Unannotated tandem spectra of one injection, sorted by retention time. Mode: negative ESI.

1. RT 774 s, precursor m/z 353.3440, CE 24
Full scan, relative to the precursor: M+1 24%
**Dominant (over 50%)** 353.3441
**Minor (5 to 20%)** 61.9869; 92.0713; 309.3063; 76.0006; 146.9654; 135.8579

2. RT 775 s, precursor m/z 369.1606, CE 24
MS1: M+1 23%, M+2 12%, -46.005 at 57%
**Dominant (over 50%)** 61.9868; 311.1710
**Major (20 to 50%)** 367.3563; 204.2211; 108.8627; 61.0328; 83.0486; 126.9040
**Minor (5 to 20%)** 53.9439

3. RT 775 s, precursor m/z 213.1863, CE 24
**Dominant (over 50%)** 213.1860
**Major (20 to 50%)** 61.9871
**Minor (5 to 20%)** 168.9892; 59.0124; 167.8726; 180.0331; 169.1604; 92.0752; 197.9921; 124.9574; 211.1353; 144.0645

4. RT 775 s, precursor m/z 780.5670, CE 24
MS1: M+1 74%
**Dominant (over 50%)** 61.9870
**Major (20 to 50%)** 92.0744
**Minor (5 to 20%)** 255.2347; 83.0239; 128.9081

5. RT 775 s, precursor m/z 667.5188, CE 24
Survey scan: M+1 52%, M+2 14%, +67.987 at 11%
**Dominant (over 50%)** 83.0489
**Major (20 to 50%)** 484.9358; 605.3771
**Minor (5 to 20%)** 219.1548; 61.9871; 607.6337; 233.9099; 63.0544

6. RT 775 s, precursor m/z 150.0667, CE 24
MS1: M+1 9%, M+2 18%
**Dominant (over 50%)** 83.0238; 61.9870; 65.0131; 65.9971; 92.0241
**Major (20 to 50%)** 63.9912; 108.8984; 136.0159; 66.9633; 88.1013; 108.9690; 102.1183

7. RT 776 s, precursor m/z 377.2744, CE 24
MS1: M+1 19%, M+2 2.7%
**Dominant (over 50%)** 92.0753; 188.2210; 181.7952
**Major (20 to 50%)** 94.0802; 124.1259; 87.8671

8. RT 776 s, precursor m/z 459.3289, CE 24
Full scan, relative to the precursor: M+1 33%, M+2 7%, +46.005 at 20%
**Dominant (over 50%)** 459.3282
**Trace (up to 5%)** 51.0374; 146.9649; 293.7190; 452.2571; 411.6729; 380.9472; 376.8569; 61.9870; 51.0354

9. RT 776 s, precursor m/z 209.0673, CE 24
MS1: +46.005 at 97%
**Dominant (over 50%)** 209.0663
**Major (20 to 50%)** 191.0562; 119.9617; 207.0125; 61.9869; 76.9686; 92.0739; 127.0003
**Minor (5 to 20%)** 164.8949; 151.9518; 163.9522; 161.9364; 180.9416; 90.9220; 59.0126; 111.0589

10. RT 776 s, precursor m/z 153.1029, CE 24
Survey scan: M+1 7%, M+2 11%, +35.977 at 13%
**Dominant (over 50%)** 81.0445; 95.0604; 92.0772; 92.0717
**Major (20 to 50%)** 59.0124; 153.1029; 151.0395; 83.0235; 83.0491; 108.8980; 92.9268; 57.0333

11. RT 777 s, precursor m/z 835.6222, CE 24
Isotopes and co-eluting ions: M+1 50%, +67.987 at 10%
**Dominant (over 50%)** 61.9870
**Major (20 to 50%)** 281.2494; 255.2336
**Minor (5 to 20%)** 774.6094; 708.1052; 312.3468; 312.6612; 92.0747; 282.2535; 283.2630; 168.0428

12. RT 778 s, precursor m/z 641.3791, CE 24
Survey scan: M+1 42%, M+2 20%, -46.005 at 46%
**Dominant (over 50%)** 463.2759; 505.3205
**Major (20 to 50%)** 61.9869; 530.5540; 242.2219; 571.8716; 405.6614; 456.3980; 310.8672

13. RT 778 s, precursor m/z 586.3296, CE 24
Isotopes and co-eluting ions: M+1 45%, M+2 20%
**Dominant (over 50%)** 61.9870
**Minor (5 to 20%)** 92.0763; 536.9450; 92.0713; 340.6983; 572.1846; 203.9419; 107.9132; 233.8040; 53.0069

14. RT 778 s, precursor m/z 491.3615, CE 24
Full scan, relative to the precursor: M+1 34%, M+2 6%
**Dominant (over 50%)** 92.0731; 339.2026; 172.1302; 232.7688; 325.1848; 223.2740; 434.8336; 81.8996; 59.0126
**Major (20 to 50%)** 215.7902; 229.0567; 58.9147; 200.8890; 133.8900; 54.9027

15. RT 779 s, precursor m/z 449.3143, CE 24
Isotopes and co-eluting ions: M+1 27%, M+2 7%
**Dominant (over 50%)** 92.0760; 93.4127; 183.2803; 66.5839; 61.7645

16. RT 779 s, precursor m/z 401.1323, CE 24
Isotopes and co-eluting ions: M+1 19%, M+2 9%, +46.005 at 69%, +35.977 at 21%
**Dominant (over 50%)** 269.0345
**Major (20 to 50%)** 92.0755; 270.0358
**Minor (5 to 20%)** 163.0750

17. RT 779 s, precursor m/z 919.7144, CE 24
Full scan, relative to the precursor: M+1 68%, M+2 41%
**Dominant (over 50%)** 741.6060; 158.9747; 742.6115
**Major (20 to 50%)** 115.9197; 92.0743; 874.7009; 561.9252; 349.9473; 209.0401; 357.7454; 329.1024; 394.9244; 70.9279

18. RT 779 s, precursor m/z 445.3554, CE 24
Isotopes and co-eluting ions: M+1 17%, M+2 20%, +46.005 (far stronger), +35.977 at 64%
**Dominant (over 50%)** 445.3553; 92.0725; 325.1832
**Major (20 to 50%)** 61.9871; 225.1153; 376.8904; 92.0771; 75.1053; 53.9531

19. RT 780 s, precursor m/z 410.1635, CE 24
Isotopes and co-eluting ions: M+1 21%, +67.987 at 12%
**Dominant (over 50%)** 325.1857
**Major (20 to 50%)** 326.1892; 61.9869
**Minor (5 to 20%)** 92.0756; 300.8435; 239.8599

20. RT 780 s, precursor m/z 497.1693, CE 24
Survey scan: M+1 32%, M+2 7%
**Dominant (over 50%)** 497.1701
**Major (20 to 50%)** 61.9870; 171.9839
**Minor (5 to 20%)** 143.0985; 364.0596; 92.0749; 323.7886; 54.0376; 163.9355; 119.8895

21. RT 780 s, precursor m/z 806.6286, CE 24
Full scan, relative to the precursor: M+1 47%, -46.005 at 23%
**Dominant (over 50%)** 281.2504; 627.5266; 255.2333; 628.5224
**Major (20 to 50%)** 759.6163; 282.2519; 61.9870; 115.9194; 303.2342; 760.6198; 158.9746
**Minor (5 to 20%)** 495.7415; 577.3312; 629.5172; 177.1020; 100.9321; 92.0754; 72.0495; 134.0179; 259.8779; 152.9122; 189.1701

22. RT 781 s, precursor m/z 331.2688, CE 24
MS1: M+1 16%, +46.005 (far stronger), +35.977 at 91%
**Dominant (over 50%)** 331.2681; 92.0734
**Major (20 to 50%)** 320.9367; 112.9843
**Minor (5 to 20%)** 281.1403; 121.0272; 110.9027; 56.0301; 55.9247

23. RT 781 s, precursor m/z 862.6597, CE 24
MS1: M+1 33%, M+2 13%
**Dominant (over 50%)** 283.2644; 311.2967; 61.9870; 92.0723
**Major (20 to 50%)** 345.8169; 193.1945; 185.9883; 343.3560; 137.1768; 69.0976; 101.1388

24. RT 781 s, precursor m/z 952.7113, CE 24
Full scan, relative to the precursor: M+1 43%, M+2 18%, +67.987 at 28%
**Dominant (over 50%)** 141.0160
**Minor (5 to 20%)** 816.4218; 588.0703; 149.1874

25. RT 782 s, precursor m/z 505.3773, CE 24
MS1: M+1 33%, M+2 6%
**Dominant (over 50%)** 59.0125
**Minor (5 to 20%)** 445.3565; 459.3305
**Trace (up to 5%)** 460.3329; 61.9870

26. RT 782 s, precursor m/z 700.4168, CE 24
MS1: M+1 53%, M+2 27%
**Dominant (over 50%)** 61.9870
**Minor (5 to 20%)** 281.2493; 92.0764; 569.4213; 92.0711
**Trace (up to 5%)** 613.5700; 86.0577; 93.0416; 119.0786; 61.0601

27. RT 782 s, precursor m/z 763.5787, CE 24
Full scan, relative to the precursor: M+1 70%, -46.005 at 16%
**Dominant (over 50%)** 61.9871
**Major (20 to 50%)** 92.0769; 255.2332; 628.5310; 688.5509; 627.5236; 518.9435; 253.2171; 372.0922; 255.0146

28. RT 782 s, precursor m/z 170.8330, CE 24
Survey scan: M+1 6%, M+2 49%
**Dominant (over 50%)** 170.8327
**Major (20 to 50%)** 168.8358
**Minor (5 to 20%)** 125.8913; 61.9868; 59.0123; 127.1118; 89.0230
**Trace (up to 5%)** 169.0869; 168.9889; 84.1047; 74.0662

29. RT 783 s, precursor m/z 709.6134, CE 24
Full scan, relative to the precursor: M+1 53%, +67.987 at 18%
**Dominant (over 50%)** 61.9870
**Minor (5 to 20%)** 92.0724; 92.0774
**Trace (up to 5%)** 621.3920; 290.9808; 110.9559; 93.9578; 227.1322; 606.4555

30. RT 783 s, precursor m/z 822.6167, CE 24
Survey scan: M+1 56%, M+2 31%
**Dominant (over 50%)** 61.9870
**Minor (5 to 20%)** 281.2496
**Trace (up to 5%)** 212.2572; 147.9397; 92.0743; 158.8892

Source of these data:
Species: Homo sapiens
Acquired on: Thermo Q Exactive Orbitrap
Study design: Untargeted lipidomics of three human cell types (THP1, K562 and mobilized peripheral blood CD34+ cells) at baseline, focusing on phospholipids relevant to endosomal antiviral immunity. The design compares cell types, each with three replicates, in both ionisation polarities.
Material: cultured cells
Strain: K562
Genotype: IFITM3 overexpression
This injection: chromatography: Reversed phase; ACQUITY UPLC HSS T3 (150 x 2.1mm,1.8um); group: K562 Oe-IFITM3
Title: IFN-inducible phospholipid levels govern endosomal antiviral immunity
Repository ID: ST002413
